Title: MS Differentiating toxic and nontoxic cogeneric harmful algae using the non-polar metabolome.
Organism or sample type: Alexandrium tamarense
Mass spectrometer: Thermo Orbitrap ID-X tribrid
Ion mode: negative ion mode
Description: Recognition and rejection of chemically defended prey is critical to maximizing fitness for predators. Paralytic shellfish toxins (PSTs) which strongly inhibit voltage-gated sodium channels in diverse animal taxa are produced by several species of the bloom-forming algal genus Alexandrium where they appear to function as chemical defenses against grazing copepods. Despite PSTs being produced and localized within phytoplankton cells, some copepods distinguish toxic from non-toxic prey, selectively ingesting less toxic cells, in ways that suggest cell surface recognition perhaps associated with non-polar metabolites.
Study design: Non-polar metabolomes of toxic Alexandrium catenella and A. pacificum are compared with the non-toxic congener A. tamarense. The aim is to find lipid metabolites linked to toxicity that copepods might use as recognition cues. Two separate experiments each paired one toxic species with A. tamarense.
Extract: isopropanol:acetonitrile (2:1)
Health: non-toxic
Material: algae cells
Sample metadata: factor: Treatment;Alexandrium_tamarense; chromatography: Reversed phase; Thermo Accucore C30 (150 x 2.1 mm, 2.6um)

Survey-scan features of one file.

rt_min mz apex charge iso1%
4.48 231.932 2.1e5 - -
4.48 1522.062 1.4e5 1 70
4.48 1570.058 1.2e5 1 82
4.49 837.529 4.1e5 1 50
4.49 1074.781 2.8e5 1 67
4.49 765.483 2.2e5 1 41
4.49 1125.680 1.6e5 1 63
4.49 821.533 1.1e5 - -
4.49 801.526 1.1e5 - -
4.49 910.513 1.0e5 - -
4.50 1080.634 6.7e5 1 79
4.50 485.274 4.0e5 - -
4.50 1214.988 2.4e5 1 34
4.50 703.563 2.3e5 1 68
4.50 439.252 2.0e5 - -
4.50 650.473 1.7e5 - -
4.50 706.436 1.7e5 - -
4.50 728.514 1.5e5 - -
4.50 1231.716 1.5e5 1 55
4.50 690.445 1.2e5 - -
4.50 1133.636 1.2e5 - -
4.50 529.281 1.1e5 - -
4.51 963.586 5.6e5 1 66
4.51 1001.550 4.4e5 1 73
4.51 843.561 2.5e5 - -
4.51 1329.024 2.4e5 1 98
4.51 969.524 2.3e5 1 80
4.51 1067.633 1.8e5 1 97
4.51 621.429 1.7e5 - -
4.51 1386.009 1.7e5 1 86
4.51 991.581 1.7e5 1 74
4.51 948.558 1.3e5 - -
4.51 856.571 1.3e5 1 61
4.51 649.614 1.3e5 - -
4.51 1044.564 1.2e5 - -
4.51 799.530 1.2e5 - -
4.51 698.477 1.2e5 - -
4.51 947.554 1.2e5 - -
4.52 1027.566 5.3e5 1 74
4.52 771.451 2.4e5 1 72
4.52 159.975 2.3e5 - -
4.52 1601.166 1.7e5 1 89
4.52 1371.029 1.4e5 1 115
4.52 479.352 1.1e5 - -
4.52 814.569 1.1e5 - -
4.53 679.433 2.3e5 1 42
4.53 997.519 2.1e5 - -
4.53 833.523 1.9e5 1 66
4.53 579.510 1.6e5 - -
4.53 505.351 1.5e5 - -
4.53 1393.997 1.5e5 - -
4.53 523.360 1.3e5 - -
4.53 749.569 1.2e5 - -
4.54 933.539 6.3e5 1 59
4.54 631.458 3.5e5 1 44
4.54 717.579 1.6e5 - -
4.54 862.597 1.5e5 - -
4.54 598.505 1.2e5 - -
4.54 501.396 1.0e5 - -
4.55 1269.950 2.5e5 1 95
4.55 1485.102 1.9e5 1 86
4.55 704.547 1.6e5 1 46
4.55 1700.255 1.5e5 1 93
4.55 1243.934 9.7e4 1 99
4.55 940.614 6.8e5 1 54
4.55 971.554 2.7e5 1 73
4.55 1008.601 1.4e5 1 36
4.55 239.060 1.3e5 - -
4.55 521.470 1.2e5 - -
4.55 425.364 9.8e4 - -
4.56 293.176 3.5e5 1 19
4.56 1297.943 2.7e5 1 80
4.56 639.484 1.4e5 1 56
4.56 815.514 1.3e5 - -
4.56 1323.941 1.3e5 1 59
4.56 584.489 1.2e5 - -
4.56 383.353 1.1e5 - -
4.57 1123.731 3.1e5 1 38
4.57 840.582 2.2e5 - -
4.57 674.467 1.8e5 - -
4.57 1005.524 1.6e5 1 62
4.57 1271.927 1.1e5 1 84
4.58 566.478 4.8e5 1 38
4.58 769.468 1.1e5 1 53
4.59 788.545 2.9e5 1 49
4.59 690.492 2.4e5 1 32
4.59 965.492 1.9e5 1 81
4.59 981.524 9.7e4 1 99
4.60 800.589 4.1e5 1 37
4.60 1041.581 1.9e5 1 66
4.60 576.499 1.9e5 1 46
4.60 1502.087 1.8e5 1 108
4.60 698.490 1.3e5 1 45
4.60 455.014 1.3e5 - -
4.60 933.575 1.1e5 1 78
4.61 887.520 4.1e5 1 61
4.61 824.626 1.5e5 1 61
4.62 612.476 2.8e5 1 46
4.62 736.483 2.6e5 1 46
4.62 1839.188 1.4e5 1 79
4.62 1003.619 1.3e5 1 75
4.62 1200.614 1.0e5 1 59
4.63 798.610 2.3e5 1 46
4.64 1132.627 3.6e5 1 78
4.64 727.496 2.7e5 1 46
4.64 605.526 1.9e5 1 40
4.64 783.521 1.8e5 1 59
4.64 830.564 1.6e5 1 48
4.64 702.507 1.3e5 - -
4.65 844.571 5.4e5 1 53
4.65 833.579 2.7e5 1 58
4.65 842.556 2.5e5 - -
4.65 969.524 2.5e5 1 82
4.65 967.508 2.0e5 1 68
4.65 827.528 1.3e5 1 60
4.66 603.517 4.9e5 - -
4.66 803.528 3.4e5 1 47
4.66 703.496 1.5e5 1 59
4.66 759.521 1.5e5 1 58
4.66 979.508 1.1e5 1 74
4.67 1135.350 1.2e5 - -
4.68 666.531 4.7e5 1 36
4.68 1095.654 2.6e5 1 54
4.68 702.508 2.3e5 1 40
4.68 728.523 9.5e4 - -
4.69 689.584 4.6e5 1 50
4.69 1094.650 2.1e5 - -
4.69 738.418 1.8e5 1 68
4.69 1206.040 1.0e5 1 84
4.69 1699.176 1.0e5 1 91
4.70 1074.621 4.1e5 1 64
4.70 702.441 2.0e5 1 51
4.70 173.435 2.0e5 - -
4.70 798.512 1.6e5 - -
4.70 677.516 1.2e5 - -
4.70 1377.066 9.8e4 - -
4.71 1242.016 5.5e5 1 86
4.71 1656.164 4.8e5 1 106
4.71 1213.029 1.7e5 - -
4.71 745.537 1.6e5 1 44
4.71 720.451 1.5e5 - -
4.71 784.496 1.3e5 1 50
4.71 1321.035 1.3e5 - -
4.71 1817.551 1.2e5 1 132
4.71 800.545 1.1e5 - -
4.71 1555.036 1.0e5 1 133
4.72 1214.025 6.6e5 1 86
4.72 760.504 3.8e5 1 47
4.72 748.446 2.0e5 1 34
4.72 673.520 1.8e5 - -
4.72 1612.135 1.6e5 - -
4.72 656.506 1.6e5 1 56
4.72 1110.965 1.5e5 1 90
4.72 1170.002 1.4e5 1 78
4.72 693.550 1.3e5 - -
4.72 628.512 1.3e5 - -
4.72 1168.952 1.2e5 1 57
4.72 748.514 1.2e5 - -
4.72 641.502 1.1e5 - -
4.72 519.027 9.8e4 - -
4.73 600.453 4.4e5 1 27
4.73 703.527 2.9e5 1 56
4.73 1097.879 1.6e5 1 69
4.73 692.547 1.4e5 - -
4.73 896.699 1.1e5 - -
4.73 1142.609 1.0e5 1 73
4.74 1365.057 2.4e5 1 69
4.74 788.495 1.6e5 1 42
4.74 566.478 1.5e5 - -
4.74 669.436 1.4e5 1 64
4.74 1023.447 1.2e5 1 78
4.74 630.507 1.0e5 1 45
4.75 640.499 5.8e5 - -
4.75 1613.140 2.0e5 1 51
4.75 997.555 1.1e5 1 69
4.75 1403.985 1.1e5 1 101
4.75 619.020 1.0e5 - -
4.75 433.048 1.0e5 - -
4.75 1566.967 9.8e4 - -
4.75 1003.485 9.6e4 1 84
4.76 1391.073 2.9e5 1 95
4.76 658.508 1.8e5 1 49
4.76 1022.629 1.3e5 1 68
4.76 465.018 1.1e5 - -
4.77 745.647 1.2e5 - -
4.77 829.578 1.1e5 - -
4.78 514.460 2.6e5 1 36
4.78 1016.569 1.6e5 1 87
4.78 939.911 1.6e5 1 64
4.79 1161.976 4.1e5 1 71
4.79 924.657 4.0e5 1 60
4.79 1007.612 3.7e5 - -
4.79 565.456 3.4e5 1 35
4.79 1240.021 2.0e5 1 77
4.80 867.545 3.5e5 1 52
4.80 752.515 3.0e5 - -
4.80 709.505 3.0e5 1 38
4.80 789.529 2.7e5 1 42
4.80 699.476 2.1e5 - -
4.80 870.587 1.3e5 - -
4.80 769.547 1.3e5 1 60
4.80 676.448 1.2e5 - -
4.80 835.538 5.7e5 1 55
4.80 855.537 5.6e5 1 53
4.80 1010.694 4.4e5 1 66
4.80 676.484 3.9e5 - -
4.80 975.955 3.7e5 1 65
4.80 684.524 2.8e5 1 37
4.80 686.477 2.7e5 1 46
4.80 990.602 2.1e5 1 73
4.80 627.464 1.6e5 1 48
4.80 631.542 1.6e5 - -
4.80 501.036 1.3e5 - -
4.80 856.579 1.2e5 1 47
4.80 745.468 1.1e5 - -
4.80 963.626 1.1e5 - -
4.80 567.510 1.1e5 - -
4.80 640.471 9.9e4 - -
4.80 754.464 9.6e4 - -
4.80 654.531 9.6e4 - -
4.81 299.099 4.4e5 - -
4.81 293.176 3.1e5 - -
4.81 1124.660 3.0e5 1 76
4.81 967.508 2.7e5 - -
4.81 345.104 2.3e5 - -
4.81 529.427 2.2e5 1 26
4.81 843.526 1.5e5 1 49
4.81 823.482 1.1e5 - -
4.81 419.032 1.1e5 - -
4.81 590.515 1.1e5 1 39
4.81 433.012 1.1e5 - -
4.81 713.513 9.7e4 - -
4.82 820.317 2.5e5 1 53
4.82 703.496 2.0e5 1 36
4.82 923.525 1.5e5 1 50
4.83 821.546 1.5e5 1 43
4.83 1067.647 1.3e5 1 67
4.84 637.461 3.7e5 1 43
4.84 704.508 2.5e5 1 42
4.84 513.457 2.5e5 - -
4.84 626.492 1.9e5 1 48
4.84 566.478 1.9e5 - -
4.84 505.011 1.3e5 - -
4.84 591.471 1.3e5 1 33
4.85 750.498 1.6e5 1 46
4.85 591.572 9.9e4 - -
4.87 248.961 3.6e5 - -
4.87 950.673 1.6e5 1 74
4.88 747.589 1.1e5 1 53
4.89 835.594 5.2e5 1 53
4.89 677.515 9.6e4 1 61
4.90 212.911 1.6e5 - -
4.91 405.017 1.4e5 - -
4.91 355.019 1.4e5 - -
4.91 593.082 1.1e5 - -
4.92 200.859 1.2e5 - -
4.92 337.029 1.0e5 - -
4.92 300.992 9.8e4 - -
4.92 368.999 9.5e4 - -
4.92 156.981 2.7e5 - -
4.92 738.498 2.0e5 1 62
4.92 989.469 1.8e5 1 52
4.92 775.508 1.6e5 1 52
4.92 273.017 1.3e5 - -
4.92 830.556 1.3e5 1 35
4.92 423.007 1.3e5 - -
4.92 582.510 1.3e5 1 51
4.92 487.020 1.2e5 - -
4.92 913.497 1.1e5 1 81
4.92 194.989 1.1e5 - -
4.93 1013.550 6.5e5 1 75
4.93 692.508 4.1e5 1 51
4.93 967.508 3.8e5 1 75
4.93 606.510 2.9e5 1 53
4.93 779.560 2.3e5 1 59
4.93 750.529 2.1e5 1 54
4.93 933.539 2.0e5 1 59
4.93 995.539 2.0e5 1 97
4.93 1076.720 1.3e5 1 58
4.93 1107.703 1.3e5 1 60
4.94 578.515 1.9e5 1 45
4.94 844.532 1.6e5 1 58
4.94 971.554 1.5e5 1 50
4.94 1027.566 1.3e5 - -
4.94 1069.663 1.3e5 1 73
4.94 641.511 1.3e5 1 46
4.94 596.481 1.0e5 - -
4.95 159.975 5.7e5 - -
4.95 988.537 3.5e5 - -
4.95 877.512 1.2e5 1 55
4.95 643.451 1.0e5 - -
4.96 652.484 4.1e5 - -
4.96 721.468 1.7e5 1 42
4.96 816.576 1.7e5 1 50
4.96 1201.943 1.3e5 1 63
4.96 838.641 1.2e5 1 51
4.96 581.457 1.0e5 - -
4.96 451.039 1.0e5 - -
4.96 609.473 9.7e4 - -
4.97 983.539 4.4e5 1 76
4.97 957.524 3.0e5 1 77
4.97 1022.595 1.8e5 - -
4.97 1285.762 1.6e5 1 75
4.97 513.457 1.5e5 - -
4.97 981.524 1.5e5 1 58
4.97 1028.569 1.4e5 - -
4.97 1021.592 1.4e5 - -
4.98 1606.129 2.8e5 1 86
4.98 989.540 1.0e5 1 50
4.99 938.536 3.5e5 1 51
4.99 699.476 1.7e5 - -
5.00 690.463 3.3e5 1 56
5.00 1011.571 3.2e5 1 85
5.00 580.494 3.0e5 1 51
5.00 637.461 1.6e5 1 40
5.00 650.536 1.5e5 1 42
5.00 1628.111 1.4e5 1 78
5.00 1007.575 1.1e5 1 63
5.00 173.435 1.1e5 - -
5.00 351.008 1.0e5 - -
5.01 700.492 6.2e5 1 36
5.01 987.534 4.9e5 - -
5.01 1000.537 4.0e5 1 29
5.01 1006.523 1.6e5 - -
5.01 1007.540 1.5e5 1 49
5.01 204.989 1.3e5 - -
5.01 860.519 1.3e5 1 40
5.01 180.989 9.6e4 - -
5.02 469.030 1.3e5 - -
5.03 768.480 2.7e5 1 48
5.04 1151.763 1.1e5 1 71
5.04 753.512 2.1e5 1 46
5.04 814.470 1.6e5 1 54
5.05 999.534 4.8e5 - -
5.05 814.561 1.9e5 1 43
5.05 727.496 1.7e5 1 44
5.05 291.008 1.6e5 - -
5.05 250.995 1.1e5 - -
5.05 341.145 1.0e5 - -
5.05 332.998 1.0e5 - -
5.05 583.038 9.7e4 - -
5.05 747.589 9.7e4 - -
5.06 1069.663 1.8e5 1 83
5.06 742.539 1.6e5 1 50
5.06 617.482 1.1e5 - -
5.06 387.026 1.1e5 - -
5.07 1013.550 1.9e5 1 79
5.08 702.500 2.4e5 - -
5.08 1053.660 1.5e5 1 62
5.08 473.005 9.6e4 - -
5.09 677.584 5.3e5 1 47
5.09 771.484 3.5e5 1 52
5.09 192.989 1.6e5 - -
5.09 855.545 1.2e5 1 58
5.10 787.558 4.8e5 1 51
5.10 437.023 1.4e5 - -
5.10 770.487 9.7e4 - -
5.11 801.565 1.6e5 - -
5.11 358.994 1.0e5 - -
5.11 813.574 1.0e5 1 48
5.12 662.536 1.8e5 1 39
5.12 716.524 1.6e5 - -
5.12 771.587 1.2e5 1 59
5.13 1005.635 1.9e5 1 75
5.13 259.002 1.5e5 - -
5.13 693.579 1.4e5 1 53
5.13 308.998 1.3e5 - -
5.14 981.524 4.9e5 1 74
5.14 1035.643 1.4e5 - -
5.14 730.524 1.1e5 1 53
5.15 226.995 1.2e5 - -
5.15 1241.279 9.9e4 1 75
5.15 601.029 9.6e4 - -
5.16 844.607 3.4e5 1 55
5.16 373.010 2.1e5 - -
5.16 341.004 1.5e5 - -
5.16 323.013 1.5e5 - -
5.16 391.001 1.4e5 - -
5.16 383.014 1.1e5 - -
5.16 241.011 1.0e5 - -
5.16 276.992 1.0e5 - -
5.16 515.016 9.9e4 - -
5.17 1080.698 1.9e5 1 60
5.18 691.563 5.7e5 1 46
5.18 805.668 2.8e5 1 47
5.19 652.513 2.2e5 1 42
5.19 698.503 1.6e5 1 40
5.20 853.554 2.0e5 1 58
5.20 653.480 1.5e5 1 41
5.20 1249.652 1.2e5 1 72
5.21 613.331 2.5e5 2 64
5.21 831.572 2.3e5 1 51
5.21 817.504 1.3e5 1 53
5.22 785.566 6.7e5 1 52
5.22 753.555 2.9e5 1 45
5.22 1436.166 1.4e5 1 107
5.23 695.504 6.0e5 1 40
5.23 649.513 4.8e5 1 41
5.23 571.497 3.4e5 1 38
5.23 642.531 2.2e5 1 31
